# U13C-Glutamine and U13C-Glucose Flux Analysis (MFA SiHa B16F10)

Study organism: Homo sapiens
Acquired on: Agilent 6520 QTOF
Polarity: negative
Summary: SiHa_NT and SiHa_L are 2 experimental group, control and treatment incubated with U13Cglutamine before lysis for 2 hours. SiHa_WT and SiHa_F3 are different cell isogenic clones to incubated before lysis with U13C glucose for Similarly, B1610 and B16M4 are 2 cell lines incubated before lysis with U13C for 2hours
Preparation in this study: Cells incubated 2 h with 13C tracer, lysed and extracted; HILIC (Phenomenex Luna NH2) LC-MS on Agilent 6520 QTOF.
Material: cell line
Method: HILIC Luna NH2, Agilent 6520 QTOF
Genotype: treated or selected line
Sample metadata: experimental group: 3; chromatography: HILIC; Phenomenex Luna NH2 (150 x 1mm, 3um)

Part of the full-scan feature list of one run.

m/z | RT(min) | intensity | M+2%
275.013 | 18.11 | 1.4e3 | -
408.811 | 18.14 | 1.3e3 | -
147.033 | 18.16 | 1.4e3 | -
186.976 | 18.19 | 2.3e3 | -
228.976 | 18.19 | 1.5e3 | -
114.023 | 18.21 | 3.2e3 | -
294.995 | 18.21 | 2.9e3 | -
94.983 | 18.21 | 2.8e3 | -
129.023 | 18.21 | 2.8e3 | -
297.005 | 18.21 | 1.9e3 | -
228.980 | 18.21 | 1.7e3 | -
131.027 | 18.21 | 1.6e3 | -
350.844 | 18.21 | 1.1e3 | -
114.020 | 18.22 | 3.3e3 | -
297.001 | 18.22 | 2.5e3 | -
115.024 | 18.22 | 2.5e3 | -
205.039 | 18.22 | 1.6e3 | -
116.027 | 18.22 | 1.2e3 | -
112.013 | 18.24 | 2.8e3 | -
147.030 | 18.24 | 1.4e3 | -
298.008 | 18.24 | 1.3e3 | -
408.807 | 18.24 | 1.2e3 | -
87.011 | 18.24 | 1.1e3 | -
230.987 | 18.26 | 1.2e3 | -
176.044 | 18.27 | 3.0e3 | -
332.861 | 18.27 | 1.8e3 | -
252.866 | 18.27 | 1.4e3 | -
94.981 | 18.29 | 2.4e3 | -
211.914 | 18.29 | 1.5e3 | -
132.031 | 18.29 | 1.3e3 | -
129.021 | 18.31 | 2.5e3 | -
250.870 | 18.31 | 1.3e3 | -
130.023 | 18.31 | 1.2e3 | -
133.032 | 18.32 | 1.1e3 | -
285.099 | 18.34 | 1.9e3 | -
433.293 | 18.34 | 1.4e3 | -
209.978 | 18.36 | 1.8e3 | -
312.896 | 18.37 | 1.4e3 | -
475.305 | 18.37 | 1.1e3 | -
225.953 | 18.39 | 3.2e3 | -
